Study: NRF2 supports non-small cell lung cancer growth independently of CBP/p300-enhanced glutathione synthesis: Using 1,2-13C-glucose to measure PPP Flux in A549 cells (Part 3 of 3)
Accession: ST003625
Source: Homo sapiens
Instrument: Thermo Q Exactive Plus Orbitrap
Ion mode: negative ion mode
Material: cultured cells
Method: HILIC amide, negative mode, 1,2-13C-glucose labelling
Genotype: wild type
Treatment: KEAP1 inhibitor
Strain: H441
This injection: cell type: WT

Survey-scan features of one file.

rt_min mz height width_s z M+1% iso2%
4.93 89.023 4.4e6 8 - - -
4.93 209.009 1.6e6 3 1 11 -
4.93 291.040 1.4e6 2 - - -
4.93 165.018 8.6e5 5 1 10 -
4.93 236.030 6.6e5 3 - - -
4.93 112.050 6.2e5 32 - - -
4.93 289.033 6.1e5 2 - - -
4.93 281.249 5.3e5 56 - - -
4.93 119.034 4.1e5 1 - - -
4.93 250.046 3.9e5 3 - - -
4.93 337.035 3.9e5 4 - - -
4.93 125.023 3.7e5 5 - - -
4.93 190.998 3.3e5 2 - - -
4.93 273.986 3.1e5 3 - - -
4.93 232.005 3.0e5 4 - - -
4.93 236.023 2.6e6 2 1 9 -
4.93 237.007 1.7e6 2 - - -
4.93 132.962 9.6e5 1 1 9 -
4.93 260.026 4.4e5 5 - - -
4.94 337.083 2.2e6 3 1 14 8
4.94 305.045 2.0e6 8 - - -
4.94 114.935 1.0e6 8 - - -
4.94 252.004 7.4e5 3 - - -
4.94 116.933 5.1e5 15 - - -
4.94 155.009 4.5e5 2 - - -
4.94 187.024 3.7e5 4 - - -
4.94 591.085 3.6e5 2 - - -
4.94 130.086 1.4e6 39 - - -
4.94 133.063 1.1e6 6 1 9 -
4.94 304.061 3.8e5 2 - - -
4.94 590.082 3.0e5 2 - - -
4.95 118.997 5.7e5 4 - - -
4.95 125.899 4.0e5 3 - - -
4.95 91.030 1.9e6 3 - - -
4.96 147.029 2.6e6 3 1 8 -
4.96 209.030 1.7e6 5 1 8 -
4.96 212.979 1.1e6 10 - - -
4.96 114.935 1.0e6 4 - - -
4.96 132.964 1.0e6 4 - - -
4.96 129.018 6.1e5 4 - - -
4.96 112.984 4.7e5 11 - - -
4.96 155.001 3.4e6 15 - - -
4.96 61.987 1.4e6 15 - - -
4.96 334.126 1.1e6 3 1 15 -
4.96 123.901 1.1e6 10 - - -
4.96 179.037 4.9e5 21 - - -
4.96 127.000 3.8e6 10 - - -
4.96 116.927 1.2e6 15 - - -
4.96 190.035 9.5e5 2 1 9 -
4.96 128.034 6.5e5 3 - - -
4.96 204.033 3.7e5 3 - - -
4.96 232.939 3.0e5 6 - - -
4.97 146.045 3.7e6 2 1 6 -
4.97 136.023 1.8e6 4 - - -
4.97 142.019 1.3e6 7 - - -
4.97 115.039 6.2e5 126 - - -
4.97 247.046 5.0e5 2 - - -
4.97 248.023 4.9e5 4 - - -
4.97 288.084 3.6e5 2 - - -
4.98 275.089 1.5e6 2 1 15 14
4.98 65.013 1.2e6 22 - - -
4.98 237.988 7.1e5 2 - - -
4.98 222.014 5.9e5 2 - - -
4.98 211.005 4.8e5 2 - - -
4.98 141.019 3.8e5 2 - - -
4.98 175.024 3.7e5 5 - - -
4.98 332.110 3.5e5 2 - - -
4.98 259.971 3.0e5 2 - - -
4.98 581.086 2.9e5 3 - - -
4.98 289.033 4.7e6 2 1 19 -
4.98 291.040 3.2e6 2 1 21 20
4.98 402.995 8.0e5 4 - - -
4.98 217.989 3.5e5 3 - - -
4.98 372.542 3.5e5 2 2 70 -
4.98 371.538 3.5e5 2 2 67 -
4.98 294.050 2.9e5 3 - - -
4.99 88.987 2.9e6 3 - - -
4.99 132.029 1.3e6 3 1 7 -
4.99 204.014 9.7e5 2 1 13 -
5.00 136.023 1.4e6 2 - - -
5.00 555.083 8.8e5 2 1 17 -
5.00 284.911 5.7e5 4 - - -
5.00 557.090 5.5e5 2 1 23 18
5.00 406.062 4.5e5 3 - - -
5.00 286.918 4.3e5 3 - - -
5.00 162.968 3.7e5 3 - - -
5.00 264.039 4.8e6 3 - - -
5.00 261.029 4.0e6 3 1 8 12
5.00 364.968 3.1e6 3 1 13 -
5.00 96.959 2.1e6 3 - - -
5.00 451.036 1.7e6 2 1 12 -
5.00 453.042 1.3e6 2 - - -
5.00 527.079 1.2e6 2 - - -
5.00 423.032 9.9e5 2 - - -
5.00 363.010 9.1e5 2 - - -
5.00 399.064 8.9e5 2 - - -
5.00 322.054 7.9e5 3 - - -
5.00 403.998 4.0e5 4 - - -
5.00 433.025 3.8e5 3 - - -
5.00 533.097 3.0e5 2 - - -
5.01 239.982 2.3e6 2 - - -
5.01 210.991 1.4e6 2 - - -
5.01 530.089 1.2e6 2 - - -
5.01 203.014 1.0e6 3 - - -
5.01 167.996 9.6e5 2 - - -
5.01 421.025 8.7e5 2 1 20 -
5.01 553.075 6.2e5 2 - - -
5.01 195.991 5.6e5 2 - - -
5.01 287.025 4.5e5 3 - - -
5.01 343.020 3.7e5 3 - - -
5.01 318.094 3.2e5 3 - - -
5.01 363.020 4.0e6 3 - - -
5.01 347.046 1.0e6 3 - - -
5.01 94.979 6.0e5 15 - - -
5.01 355.038 3.3e5 3 - - -
5.01 198.955 1.2e6 2 - - -
5.01 224.971 8.6e5 3 - - -
5.01 154.965 7.4e5 2 - - -
5.01 152.985 4.1e5 2 - - -
5.01 182.033 2.9e5 3 - - -
5.02 385.002 6.0e5 3 - - -
5.02 84.950 3.9e5 9 - - -
5.02 197.894 3.3e5 3 - - -
5.02 134.046 1.8e6 3 - - -
5.02 91.030 1.7e6 3 - - -
5.02 194.905 7.3e5 7 - - -
5.02 304.553 6.0e5 3 2 22 -
5.03 61.017 5.1e6 7 - - -
5.03 88.987 4.7e6 3 - - -
5.03 155.001 3.1e6 3 1 4 -
5.03 82.953 9.6e5 15 - - -
5.03 610.113 6.4e5 1 1 27 -
5.03 196.975 3.7e5 3 - - -
5.03 261.073 3.6e6 2 1 13 7
5.03 114.055 2.0e6 8 - - -
5.04 105.037 4.6e5 13 - - -
5.04 448.109 7.0e5 2 - - -
5.04 275.022 2.9e5 1 - - -
5.05 61.017 4.3e6 1 - - -
5.05 122.984 3.6e6 1 - - -
5.05 71.013 2.7e6 2 - - -
5.05 135.029 2.1e6 4 - - -
5.05 113.034 9.4e5 3 - - -
5.05 646.168 4.2e5 4 - - -
5.05 323.078 3.2e5 3 - - -
5.05 189.051 2.9e5 3 - - -
5.06 166.043 8.2e5 5 - - -
5.06 243.077 6.2e5 4 - - -
5.06 218.035 3.5e5 5 - - -
5.06 132.029 1.7e6 3 1 16 -
5.06 87.007 6.5e5 9 - - -
5.07 195.050 2.4e6 5 - - -
5.07 319.043 1.3e6 3 - - -
5.07 154.061 1.2e6 4 - - -
5.07 791.279 9.4e5 3 1 23 -
5.07 60.520 5.2e5 4 - - -
5.07 320.047 5.0e5 2 - - -
5.07 189.003 4.1e5 4 - - -
5.07 67.580 3.1e5 3 - - -
5.07 71.013 2.8e6 3 - - -
5.07 411.130 1.6e6 3 1 18 -
5.07 196.975 1.2e6 2 - - -
5.07 594.197 1.1e6 3 1 21 -
5.07 196.054 8.5e5 6 - - -
5.07 618.623 6.4e5 3 2 69 -
5.07 507.149 3.3e5 5 - - -
5.08 61.017 4.5e6 3 - - -
5.08 306.077 2.3e6 5 - - -
5.08 225.064 2.2e6 4 - - -
5.08 72.992 1.5e6 4 - - -
5.08 437.563 9.3e5 3 - - -
5.08 165.040 7.4e5 5 - - -
5.08 324.083 7.4e5 5 - - -
5.08 463.102 7.3e5 4 - - -
5.08 169.039 5.8e5 4 - - -
5.08 351.109 5.1e5 3 - - -
5.08 304.079 4.6e5 3 - - -
5.08 435.557 2.7e6 3 2 74 -
5.08 427.026 1.7e6 6 - - -
5.08 344.525 1.6e6 4 2 70 -
5.08 527.090 1.1e6 4 2 91 -
5.08 289.115 7.8e5 3 - - -
5.08 137.024 3.0e5 5 - - -
5.09 133.008 1.6e6 5 - - -
5.09 262.025 1.3e6 4 - - -
5.09 137.027 6.5e5 6 - - -
5.09 239.016 4.3e5 5 - - -
5.09 72.016 3.0e5 4 - - -
5.09 137.035 2.9e5 5 - - -
5.09 619.626 4.8e5 2 - - -
5.09 689.055 4.6e5 4 - - -
5.09 426.022 3.1e6 6 - - -
5.09 344.024 2.3e6 4 - - -
5.09 91.030 1.8e6 3 1 12 -
5.09 428.029 1.2e6 6 - - -
5.09 430.036 7.0e5 6 - - -
5.09 429.032 6.6e5 6 - - -
5.10 508.998 1.5e6 8 - - -
5.10 345.529 8.9e5 3 1 20 -
5.10 202.951 4.2e5 4 - - -
